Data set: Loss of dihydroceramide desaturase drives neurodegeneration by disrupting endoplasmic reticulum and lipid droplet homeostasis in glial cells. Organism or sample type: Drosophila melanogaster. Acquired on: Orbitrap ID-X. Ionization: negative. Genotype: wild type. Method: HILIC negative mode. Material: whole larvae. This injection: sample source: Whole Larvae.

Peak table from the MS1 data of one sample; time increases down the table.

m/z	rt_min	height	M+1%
765.205	7.58	2.6e4	-
421.075	7.58	2.6e4	-
201.658	7.58	2.4e4	-
124.040	7.58	1.8e4	-
159.031	7.58	1.7e4	-
173.488	7.59	1.1e5	-
101.024	7.59	2.9e4	-
284.268	7.59	2.6e4	-
111.020	7.59	2.1e4	-
781.103	7.60	1.8e5	-
955.923	7.60	3.9e4	-
358.010	7.60	3.5e4	-
148.040	7.60	3.4e4	-
102.056	7.60	3.0e4	-
179.055	7.60	2.7e4	-
202.056	7.61	8.0e4	-
261.030	7.61	5.3e4	-
764.202	7.61	4.9e4	-
113.036	7.61	2.9e4	-
88.040	7.61	2.0e5	-
255.233	7.61	1.6e5	-
282.015	7.61	1.2e5	-
112.052	7.61	8.1e4	-
227.202	7.61	6.0e4	-
91.030	7.61	4.2e4	-
781.607	7.61	2.2e4	-
134.061	7.61	2.1e4	-
82.030	7.61	2.1e4	-
543.056	7.62	3.8e4	-
912.631	7.62	2.1e4	-
253.218	7.62	1.9e4	-
911.623	7.62	1.8e4	-
317.146	7.62	1.7e4	-
96.978	7.62	1.6e4	-
782.114	7.63	1.9e5	28
665.214	7.63	5.4e4	-
91.022	7.64	1.3e5	-
130.014	7.64	5.7e4	-
163.040	7.64	2.4e4	-
260.027	7.65	4.8e4	-
783.120	7.66	3.7e4	-
130.041	7.66	1.4e4	-
926.255	7.66	2.1e4	-
121.029	7.67	1.7e4	-
114.056	7.68	1.2e5	-
98.025	7.68	3.8e4	-
141.021	7.68	3.2e4	-
260.042	7.69	6.2e4	-
260.047	7.69	2.0e4	-
782.116	7.69	9.3e4	-
503.163	7.69	4.7e4	-
764.205	7.69	2.0e4	-
543.057	7.70	2.2e4	-
926.257	7.70	2.0e4	-
83.025	7.71	5.6e4	4
260.046	7.71	2.5e4	-
205.035	7.72	1.2e5	-
261.030	7.72	2.3e4	-
202.072	7.72	2.0e4	-
98.956	7.73	2.2e4	-
88.988	7.73	4.6e4	-
74.025	7.73	3.6e4	-
205.035	7.76	1.4e5	8
666.219	7.76	2.2e4	-
125.024	7.77	1.6e4	-
83.025	7.78	4.8e4	-
88.988	7.78	4.7e4	-
129.513	7.78	3.5e4	-
98.956	7.79	3.5e4	-
194.928	7.79	1.9e4	-
503.163	7.80	1.4e4	-
118.942	7.81	1.2e4	-
665.215	7.83	1.4e5	23
184.986	7.83	7.9e4	-
91.030	7.83	3.4e4	-
98.956	7.84	3.1e4	-
203.104	7.85	1.1e5	8
421.075	7.86	8.8e4	12
119.025	7.86	2.7e4	-
147.030	7.87	1.6e5	5
96.970	7.87	1.3e5	-
91.030	7.87	3.5e4	-
116.072	7.87	2.9e4	-
145.062	7.87	2.8e4	-
505.990	7.87	2.4e4	10
129.019	7.87	2.4e4	-
146.046	7.87	2.3e4	-
174.957	7.87	2.2e4	-
154.062	7.87	1.8e4	-
167.021	7.87	1.5e4	-
173.009	7.87	1.4e4	-
115.004	7.87	1.4e4	-
171.006	7.87	1.3e4	-
401.129	7.87	1.2e4	-
439.076	7.87	1.2e4	-
88.040	7.88	1.2e5	-
505.990	7.91	2.2e4	-
78.959	7.94	3.7e4	-
89.025	7.95	9.5e4	-
114.056	7.95	7.7e4	-
303.039	7.95	3.5e4	10
97.041	7.95	3.5e4	-
147.030	7.95	2.3e4	-
167.021	7.95	2.0e4	-
116.072	7.96	2.8e4	-
742.070	7.96	1.2e4	-
98.025	7.99	4.1e4	-
156.946	7.99	1.9e4	-
99.020	8.00	8.3e4	-
112.052	8.00	6.0e4	-
83.025	8.00	5.1e4	-
76.970	8.00	3.8e4	-
90.010	8.00	3.6e4	-
93.001	8.00	3.3e4	-
116.035	8.00	3.1e4	-
119.025	8.00	3.0e4	-
100.986	8.00	2.5e4	-
101.024	8.00	2.0e4	-
121.041	8.00	2.0e4	-
275.089	8.00	1.9e4	-
82.030	8.00	1.7e4	-
742.070	8.00	1.7e4	26
102.056	8.00	1.6e4	-
114.020	8.00	1.6e4	-
202.084	8.00	1.3e4	-
159.031	8.00	1.3e4	-
91.022	8.01	1.4e5	-
91.030	8.01	3.5e4	7
113.036	8.01	3.1e4	-
174.957	8.01	2.6e4	-
112.986	8.01	2.6e4	-
148.040	8.01	2.1e4	11
118.051	8.01	2.1e4	5
103.040	8.01	2.1e4	-
157.052	8.01	2.0e4	12
128.035	8.02	1.5e5	-
97.041	8.02	3.8e4	-
141.021	8.02	3.1e4	-
145.098	8.02	2.6e4	6
167.021	8.02	2.0e4	-
96.960	8.03	1.6e5	-
282.107	8.03	2.8e4	11
198.125	8.03	1.3e4	12
119.025	8.04	3.4e4	-
156.946	8.09	2.3e4	-
93.001	8.10	2.8e4	-
116.929	8.10	2.7e4	-
91.030	8.11	2.8e4	-
100.986	8.12	2.1e4	-
157.052	8.14	1.8e4	-
827.270	8.14	1.3e4	-
100.986	8.15	1.9e4	-
126.989	8.16	3.4e4	-
87.009	8.17	5.1e4	-
93.001	8.17	2.7e4	-
112.052	8.17	6.2e4	-
129.019	8.17	3.3e4	-
90.971	8.17	2.5e4	-
212.989	8.18	1.6e5	-
90.010	8.18	2.7e4	-
87.009	8.20	8.3e4	-
173.009	8.20	6.4e4	-
294.993	8.20	3.3e4	-
89.025	8.21	8.2e4	-
191.011	8.21	1.5e4	-
93.010	8.22	1.8e5	-
116.072	8.22	2.5e4	-
213.990	8.22	2.4e4	21
193.024	8.23	1.4e5	6
405.017	8.23	5.5e4	-
85.030	8.23	4.1e4	7
246.978	8.23	2.6e4	-
217.016	8.23	2.2e4	-
127.990	8.23	1.9e4	-
228.967	8.23	1.7e4	-
273.011	8.23	1.6e4	-
95.980	8.23	1.6e4	-
405.029	8.23	1.3e4	17
129.019	8.23	6.6e4	8
130.087	8.23	6.2e4	-
231.000	8.23	3.5e4	12
103.040	8.23	2.1e4	-
136.002	8.23	1.4e4	-
126.989	8.24	1.4e5	4
168.999	8.24	8.0e4	6
114.996	8.24	3.5e4	-
74.994	8.24	2.0e4	12
87.009	8.25	1.1e5	4
173.009	8.25	7.9e4	-
90.971	8.25	4.2e4	-
76.970	8.25	3.0e4	-
141.021	8.25	2.8e4	-
112.986	8.25	2.2e4	-
101.024	8.25	1.7e4	-
597.046	8.25	1.5e4	-
178.051	8.26	1.2e5	5
175.025	8.26	8.2e4	8
121.041	8.26	1.9e4	-
126.989	8.27	1.2e5	5
129.019	8.27	5.9e4	8
147.030	8.27	4.8e4	-
388.953	8.27	1.6e4	-
82.030	8.28	1.2e4	-
191.016	8.28	8.5e4	-
87.009	8.28	8.4e4	5
95.006	8.28	5.0e4	-
76.970	8.28	2.2e4	-
74.025	8.29	3.0e4	-
130.087	8.30	6.0e4	-
112.052	8.30	5.6e4	-
97.041	8.30	3.2e4	-
86.975	8.30	2.7e4	-
78.959	8.30	1.9e4	-
128.035	8.31	1.3e5	-
91.030	8.31	2.9e4	8
350.920	8.33	2.3e4	-
103.040	8.33	2.1e4	-
91.030	8.34	2.7e4	-
126.989	8.37	3.1e4	-
97.041	8.38	3.0e4	-
116.072	8.38	2.1e4	-
744.087	8.38	1.4e4	29
98.025	8.39	2.8e4	-
93.001	8.39	2.6e4	-
214.937	8.39	2.3e4	-
141.021	8.39	2.3e4	-
86.975	8.42	3.4e4	-
97.041	8.42	2.8e4	-
135.045	8.42	2.6e4	-
130.087	8.43	5.6e4	-
96.960	8.43	4.7e4	-
91.030	8.43	2.6e4	-
119.025	8.44	2.2e4	-
78.959	8.44	1.9e4	-
100.986	8.44	1.6e4	-
82.030	8.44	1.3e4	-
98.025	8.45	2.8e4	-
95.980	8.45	1.3e4	-
103.040	8.46	1.8e4	-
93.001	8.48	2.6e4	-
196.939	8.49	4.4e4	-
350.920	8.49	4.1e4	-
116.072	8.49	2.0e4	-
157.052	8.49	1.5e4	-
112.986	8.51	1.7e4	-
78.959	8.52	1.7e4	-
98.025	8.55	2.9e4	-
91.030	8.55	2.4e4	-
93.001	8.56	2.7e4	6
116.072	8.56	1.9e4	-
173.009	8.59	3.0e4	-
93.001	8.59	2.5e4	-
98.025	8.61	2.7e4	-
93.001	8.62	2.8e4	-
93.009	8.64	1.9e5	-
117.019	8.64	1.6e4	-
141.021	8.68	2.3e4	-
157.052	8.68	1.7e4	-
166.054	8.68	1.4e4	-
98.025	8.69	2.7e4	-
91.030	8.69	2.3e4	-
88.040	8.72	1.0e5	4
173.009	8.72	6.1e4	7
100.986	8.72	1.7e4	-
78.959	8.72	1.4e4	-
101.024	8.72	1.4e4	-
100.986	8.73	1.4e4	-
98.025	8.74	2.8e4	-
129.019	8.75	5.9e4	5
93.010	8.76	2.0e5	-
141.021	8.76	2.4e4	-
118.051	8.78	1.5e4	-
86.975	8.79	2.1e4	-
135.945	8.79	1.2e4	-
119.025	8.80	2.4e4	-
93.009	8.81	1.8e5	-
116.929	8.81	1.7e4	-
157.052	8.81	1.5e4	-
87.009	8.81	1.4e4	-
97.041	8.82	2.9e4	-
93.001	8.83	2.6e4	-
196.939	8.85	4.3e4	-
119.025	8.85	2.5e4	-
135.945	8.85	1.5e4	-
91.030	8.87	2.4e4	-
97.041	8.88	3.2e4	-
90.010	8.88	2.6e4	-
78.959	8.89	1.3e4	-
98.025	8.93	2.8e4	-
100.986	8.93	1.9e4	-
123.902	8.93	1.5e4	-
166.054	8.93	1.4e4	8
91.030	8.94	2.5e4	-
95.980	8.94	1.4e4	-
230.530	8.95	1.1e5	-
113.036	8.95	2.0e4	-
231.032	8.95	1.5e4	-
116.072	8.96	2.0e4	-
118.051	8.96	1.5e4	-
91.030	8.97	2.7e4	-
93.009	8.98	2.0e5	-
462.067	8.98	1.3e5	9
78.959	8.98	1.3e4	-
88.041	9.01	9.9e4	-
114.056	9.01	5.8e4	-
113.036	9.02	2.0e4	-
119.025	9.04	2.5e4	-
88.040	9.05	1.1e5	-
135.045	9.05	2.7e4	-
100.986	9.05	1.9e4	-
123.902	9.05	1.6e4	-
116.035	9.06	1.8e4	-
76.970	9.06	1.5e4	-
87.009	9.06	1.4e4	-
93.010	9.07	1.9e5	-
98.025	9.07	2.7e4	-
307.151	9.08	1.3e5	9
178.051	9.08	1.0e5	-
116.035	9.10	1.9e4	-
119.025	9.12	2.4e4	-
116.072	9.12	2.1e4	-
88.988	9.12	1.3e4	-
157.052	9.13	1.6e4	-
166.054	9.13	1.4e4	-
114.056	9.14	5.8e4	-
97.041	9.15	2.7e4	-
118.051	9.15	1.6e4	-
87.009	9.15	1.4e4	-
112.052	9.16	4.8e4	-
116.035	9.16	2.0e4	-
196.939	9.17	3.8e4	-
91.030	9.17	2.7e4	-
234.924	9.17	1.8e4	-
101.024	9.17	1.3e4	-
113.036	9.18	2.1e4	-
100.986	9.20	1.7e4	-
86.975	9.22	1.7e4	-
98.025	9.23	2.8e4	-
100.986	9.23	1.9e4	-
101.024	9.23	1.4e4	-
91.030	9.24	2.6e4	-
93.010	9.25	1.9e5	-
95.980	9.25	1.4e4	-
116.035	9.26	1.9e4	6
74.025	9.26	1.9e4	-
157.052	9.26	1.6e4	-
178.051	9.29	1.0e5	-
91.030	9.29	2.4e4	-
100.986	9.29	1.9e4	-
116.072	9.30	2.1e4	-
112.986	9.30	2.1e4	-
123.902	9.30	1.5e4	-
97.041	9.31	3.1e4	-
91.030	9.35	2.7e4	-
113.036	9.35	2.1e4	-
100.986	9.35	1.9e4	-
116.035	9.36	2.1e4	-
116.929	9.37	2.0e4	-
157.052	9.37	1.6e4	-
166.054	9.37	1.3e4	-
118.051	9.38	1.5e4	-
87.009	9.42	1.4e4	-
100.986	9.43	2.0e4	-
112.052	9.44	5.0e4	-
97.041	9.44	3.6e4	-
93.001	9.44	3.3e4	-
116.072	9.45	2.0e4	-
91.022	9.46	1.0e5	-
91.030	9.46	2.7e4	-
119.025	9.46	2.7e4	-
128.035	9.47	1.1e5	-
178.051	9.47	9.8e4	5
98.025	9.47	3.3e4	-
101.024	9.47	1.4e4	-
141.021	9.48	2.6e4	-
82.030	9.52	1.5e4	-
113.036	9.53	2.0e4	-
100.986	9.55	2.1e4	-
88.988	9.55	1.2e4	-
86.975	9.56	1.5e4	-
112.052	9.57	5.1e4	-
95.980	9.57	1.2e4	-
91.030	9.58	2.7e4	-
113.036	9.58	2.0e4	-
128.035	9.59	1.1e5	-
86.975	9.59	1.5e4	-
101.024	9.60	1.4e4	-
90.010	9.61	3.0e4	-
93.001	9.61	2.9e4	-
119.025	9.61	2.6e4	-
100.986	9.61	2.3e4	-
157.052	9.61	1.7e4	-
123.902	9.62	2.7e4	-
119.025	9.63	2.5e4	-
87.009	9.63	1.4e4	-
341.108	9.64	3.5e4	-
180.067	9.64	3.2e4	7
116.035	9.64	1.9e4	-
167.021	9.64	1.6e4	-
260.033	9.64	1.6e4	8
